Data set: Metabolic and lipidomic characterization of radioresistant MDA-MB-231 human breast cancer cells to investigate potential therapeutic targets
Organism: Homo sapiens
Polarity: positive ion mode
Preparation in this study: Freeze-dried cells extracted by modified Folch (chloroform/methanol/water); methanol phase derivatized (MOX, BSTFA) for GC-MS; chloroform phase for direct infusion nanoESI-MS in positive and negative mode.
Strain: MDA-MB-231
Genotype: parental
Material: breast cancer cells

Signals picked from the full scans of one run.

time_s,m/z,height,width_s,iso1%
55,825.1,2.1e4,2,80
55,1039.1,2.1e4,4,74
55,836.4,1.7e4,8,-
55,532.2,3.2e4,4,50
55,986.4,2.5e4,5,-
55,1032.4,2.2e4,4,79
55,562.5,2.0e4,2,-
55,795.5,1.7e4,3,-
56,821.2,2.6e4,3,-
56,782.2,2.3e4,2,-
56,598.4,2.1e4,5,-
56,797.4,2.1e4,12,-
56,725.8,1.7e4,1,-
56,813.7,1.7e4,3,-
56,986.6,1.7e4,3,-
56,1086.0,1.7e4,4,-
56,613.1,1.7e4,2,-
56,564.2,3.0e4,4,-
56,805.5,2.6e4,3,-
56,772.7,2.1e4,10,-
56,748.4,2.0e4,9,-
56,1057.6,1.8e4,4,-
56,578.3,3.0e4,4,-
56,585.1,2.8e4,10,-
56,718.5,2.7e4,7,-
56,704.4,2.3e4,9,-
56,719.4,2.0e4,6,-
56,1032.0,2.0e4,2,-
56,609.4,1.9e4,4,-
56,598.7,1.8e4,6,-
56,607.0,1.6e4,6,-
56,592.9,2.3e4,12,-
56,747.2,1.9e4,3,-
56,504.5,1.8e4,3,-
56,685.9,1.8e4,6,-
56,594.1,1.7e4,1,-
56,1155.4,1.7e4,3,-
56,943.6,1.7e4,4,-
56,821.8,1.6e4,5,-
56,578.7,3.2e4,13,-
56,818.0,2.8e4,2,-
56,703.5,2.5e4,6,-
56,565.1,2.4e4,7,-
56,1168.3,2.3e4,4,92
56,532.4,2.1e4,1,-
56,777.3,1.7e4,6,-
56,617.2,1.7e4,1,58
56,766.4,1.7e4,3,64
56,1026.4,1.6e4,5,-
56,985.5,2.5e4,5,-
56,810.7,2.3e4,5,-
56,735.5,1.9e4,7,-
56,1068.9,1.7e4,1,-
56,672.4,2.2e4,1,-
56,1038.7,2.1e4,3,-
56,824.4,1.9e4,13,-
56,769.6,1.7e4,1,-
56,984.1,1.7e4,1,-
56,720.0,2.8e4,2,-
56,1034.6,1.9e4,4,-
57,808.3,2.4e4,1,-
57,831.1,1.7e4,2,-
57,685.0,1.6e4,4,-
57,1015.6,1.7e4,2,-
57,676.4,1.7e4,4,-
57,594.5,3.5e4,3,-
57,1014.1,3.4e4,5,-
57,578.5,3.2e4,2,-
57,817.7,2.7e4,7,-
57,590.9,1.8e4,12,-
57,626.0,1.8e4,1,-
57,627.1,1.8e4,4,-
57,1036.5,2.9e4,4,-
57,576.6,2.8e4,10,-
57,795.7,2.2e4,8,-
57,627.1,1.9e4,5,-
57,1032.5,1.7e4,1,-
57,790.3,2.1e4,5,-
57,817.2,3.0e4,4,-
57,775.0,2.2e4,13,-
57,792.6,2.0e4,11,-
57,1069.8,1.8e4,1,-
57,806.1,1.7e4,5,-
57,522.5,1.6e4,3,-
57,706.5,2.8e4,12,-
57,532.1,3.0e4,3,-
57,611.9,2.4e4,10,-
57,894.8,1.9e4,4,-
57,750.5,1.8e4,1,-
58,798.9,2.6e4,10,-
58,834.8,2.4e4,4,-
58,815.3,2.2e4,3,-
58,564.4,2.1e4,1,-
58,608.5,2.1e4,6,-
58,805.7,1.8e4,4,-
58,561.3,1.7e4,2,-
58,944.2,1.7e4,3,-
58,1070.3,1.7e4,3,-
58,1014.1,2.1e4,2,-
58,537.3,2.0e4,4,-
